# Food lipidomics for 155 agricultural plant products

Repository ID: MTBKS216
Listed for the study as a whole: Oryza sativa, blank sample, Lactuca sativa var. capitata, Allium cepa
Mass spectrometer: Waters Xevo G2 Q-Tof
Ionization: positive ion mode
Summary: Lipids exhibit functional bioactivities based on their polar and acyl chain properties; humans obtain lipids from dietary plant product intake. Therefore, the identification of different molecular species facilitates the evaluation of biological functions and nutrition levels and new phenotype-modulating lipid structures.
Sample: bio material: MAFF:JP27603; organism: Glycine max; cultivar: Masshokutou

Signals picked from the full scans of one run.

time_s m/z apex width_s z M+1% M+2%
802 195.1122 7.5e2 3 - - -
802 169.0869 2.4e3 29 1 10 -
802 195.1006 6.9e2 7 - - -
802 190.9579 1.3e3 2 - - -
802 262.1652 9.7e2 3 - - -
802 271.1555 7.6e2 1 - - -
802 201.1171 7.3e2 2 - - -
802 111.0812 6.4e2 4 - - -
803 283.1707 1.0e3 2 - - -
803 267.1205 9.3e2 2 - - -
803 267.1517 7.9e2 4 - - -
803 171.1016 7.4e2 2 - - -
803 289.1740 5.9e2 2 - - -
803 185.1182 9.3e2 5 - - -
803 197.1183 9.2e2 18 - - -
803 239.1281 8.6e2 16 - - -
803 243.1227 6.1e2 3 - - -
803 121.1029 5.7e2 3 - - -
803 137.0962 5.7e2 8 - - -
803 139.1094 7.5e2 1 - - -
804 213.1497 8.2e2 11 - - -
804 195.1406 7.9e2 2 - - -
804 199.0991 6.0e2 9 - - -
804 171.1530 1.4e3 2 - - -
804 187.0971 1.3e3 4 - - -
804 201.1133 8.4e2 4 - - -
804 145.9857 7.0e2 2 - - -
804 285.1684 6.9e2 2 - - -
804 127.0771 6.8e2 3 - - -
804 304.1728 6.4e2 7 - - -
804 279.1656 6.8e2 2 - - -
805 115.0746 5.9e2 2 - - -
805 157.0829 1.2e3 3 - - -
805 119.0911 1.1e3 4 - - -
805 139.0512 1.0e3 9 - - -
805 241.1381 9.2e2 4 - - -
805 251.1854 7.6e2 7 - - -
805 185.0822 6.7e2 6 - - -
805 245.1369 6.4e2 6 - - -
806 295.1473 5.9e2 2 - - -
806 253.1410 9.4e2 4 - - -
806 283.1559 5.7e2 3 - - -
806 190.9601 1.1e3 2 - - -
806 193.1199 7.5e2 2 - - -
806 269.1413 6.9e2 5 - - -
806 225.1538 6.1e2 3 - - -
806 213.1109 1.3e3 5 - - -
806 211.0978 1.3e3 3 - - -
806 171.1021 1.1e3 8 - - -
806 253.1454 1.0e3 4 - - -
806 195.1377 7.9e2 2 - - -
806 170.0904 6.2e2 3 - - -
807 129.1030 1.1e3 3 - - -
807 260.1463 1.0e3 3 - - -
807 225.1144 7.7e2 2 - - -
807 288.1837 1.2e3 2 - - -
807 115.0762 6.8e2 3 - - -
807 255.1590 1.3e3 6 - - -
807 185.1154 1.0e3 5 - - -
807 234.1362 6.2e2 2 - - -
808 244.1534 1.0e3 4 - - -
808 127.0738 7.0e2 4 - - -
808 188.9584 1.7e3 7 - - -
808 193.1257 7.2e2 2 - - -
808 241.1440 6.6e2 5 - - -
808 274.1663 8.3e2 3 - - -
808 213.1144 7.4e2 3 - - -
808 201.1102 8.3e2 2 - - -
808 181.1231 6.8e2 3 - - -
808 223.1354 6.2e2 9 - - -
808 171.1532 6.0e2 3 - - -
808 195.1026 6.0e2 2 - - -
809 246.1709 9.2e2 11 - - -
809 225.1481 6.2e2 2 - - -
809 111.0834 6.1e2 4 - - -
809 201.1143 1.6e3 2 - - -
809 139.0746 9.4e2 2 - - -
809 253.1425 8.8e2 4 - - -
809 179.1121 7.4e2 2 - - -
809 137.0979 5.7e2 13 - - -
809 187.0928 6.2e2 3 - - -
809 225.1099 1.2e3 1 - - -
809 139.0506 7.8e2 3 - - -
809 215.1283 7.6e2 2 - - -
809 267.1212 5.8e2 2 - - -
810 195.1236 8.8e2 6 - - -
810 153.0928 8.7e2 12 - - -
810 109.0663 6.6e2 3 - - -
810 185.1185 8.4e2 5 - - -
810 115.0728 8.3e2 2 - - -
810 255.1264 7.6e2 8 - - -
810 194.1213 6.4e2 2 - - -
810 171.1488 1.1e3 3 - - -
810 157.0860 1.1e3 5 - - -
811 229.1403 1.1e3 3 - - -
811 145.9841 9.8e2 3 - - -
811 245.1427 1.3e3 3 - - -
811 209.1177 1.0e3 5 - - -
811 318.1879 5.9e2 7 - - -
811 260.1487 1.3e3 9 1 17 -
812 113.0609 7.3e2 1 - - -
812 157.0914 6.8e2 2 - - -
812 190.9578 1.3e3 7 - - -
812 318.1948 7.2e2 3 - - -
812 251.1832 6.7e2 4 - - -
812 185.1122 6.0e2 2 - - -
812 262.1687 5.8e2 3 - - -
812 188.9566 1.1e3 2 - - -
812 179.1061 1.1e3 4 - - -
812 274.1636 1.0e3 1 - - -
812 197.1542 7.1e2 1 - - -
813 262.1649 9.1e2 14 - - -
813 283.1515 8.7e2 2 - - -
813 158.0896 5.9e2 1 - - -
813 185.0803 5.8e2 3 - - -
813 213.1513 5.6e2 2 - - -
813 225.1101 1.6e3 2 - - -
813 241.1397 7.7e2 3 - - -
813 243.1233 6.4e2 3 - - -
813 228.1292 5.7e2 1 - - -
813 139.0491 9.3e2 1 - - -
813 255.1633 8.1e2 2 - - -
813 182.1894 7.2e2 2 - - -
813 241.1070 6.6e2 2 - - -
813 209.1572 6.6e2 1 - - -
813 300.1811 5.9e2 3 - - -
813 302.1956 5.7e2 5 - - -
813 271.1560 7.6e2 2 - - -
813 105.9529 7.3e2 9 - - -
813 195.1251 7.0e2 3 - - -
814 201.1151 9.0e2 3 - - -
814 119.0924 6.0e2 2 - - -
814 253.1448 9.8e2 6 - - -
814 171.1010 7.9e2 4 - - -
814 123.0776 1.3e3 2 - - -
814 171.1489 9.4e2 5 - - -
814 269.1414 6.6e2 2 - - -
814 184.1004 5.9e2 2 - - -
814 243.1222 8.0e2 2 - - -
814 115.0781 7.2e2 2 - - -
815 197.1208 1.3e3 2 - - -
815 185.1187 1.0e3 2 - - -
815 195.1319 8.1e2 3 - - -
815 147.9849 7.8e2 1 - - -
815 167.1106 7.7e2 3 - - -
815 109.0615 6.6e2 1 - - -
815 225.1499 6.5e2 6 - - -
815 251.1882 6.2e2 2 - - -
815 188.9602 1.9e3 2 - - -
815 288.1808 8.1e2 3 - - -
815 255.1966 5.9e2 2 - - -
815 272.1454 5.9e2 2 - - -
815 130.1624 8.9e2 2 - - -
815 257.1395 7.4e2 3 - - -
815 241.1412 7.2e2 2 - - -
816 246.1735 9.7e2 1 - - -
816 260.1505 1.2e3 10 - - -
816 190.9603 1.0e3 5 - - -
816 190.9556 1.3e3 3 - - -
816 239.1238 8.7e2 2 - - -
816 129.1048 5.7e2 4 - - -
816 228.1958 1.6e3 6 - - -
816 255.1218 9.3e2 7 - - -
816 304.1714 9.3e2 1 - - -
816 171.1552 6.8e2 3 - - -
817 119.0892 8.7e2 5 - - -
817 195.1388 7.6e2 7 - - -
817 213.1527 6.0e2 2 - - -
817 195.0979 6.0e2 4 - - -
817 267.1532 1.1e3 2 - - -
817 243.1246 7.2e2 5 - - -
817 181.1227 7.0e2 2 - - -
817 151.0990 6.6e2 6 - - -
817 225.1482 5.8e2 2 - - -
818 255.1582 1.5e3 6 - - -
818 101.0605 7.4e2 2 - - -
818 141.0918 1.3e3 6 - - -
818 137.0978 7.6e2 5 - - -
818 125.0955 7.0e2 2 - - -
818 271.1523 6.9e2 2 - - -
818 123.0818 1.2e3 3 - - -
818 255.1617 1.2e3 4 - - -
818 213.1485 1.1e3 2 - - -
818 225.1041 6.8e2 2 - - -
818 185.1159 1.1e3 5 - - -
818 251.1873 8.3e2 7 - - -
818 195.1022 7.6e2 1 - - -
819 228.2006 9.2e2 4 - - -
819 155.0696 8.0e2 2 - - -
819 391.2793 5.9e2 6 - - -
819 188.9579 1.1e3 4 - - -
819 201.1130 1.0e3 3 - - -
819 239.1315 7.9e2 2 - - -
819 285.1599 6.1e2 2 - - -
819 163.1308 5.7e2 2 - - -
819 245.1360 1.0e3 2 - - -
819 185.0808 9.6e2 7 - - -
819 129.1030 6.4e2 6 - - -
819 183.1025 2.2e3 50 - - -
819 171.1026 9.3e2 9 - - -
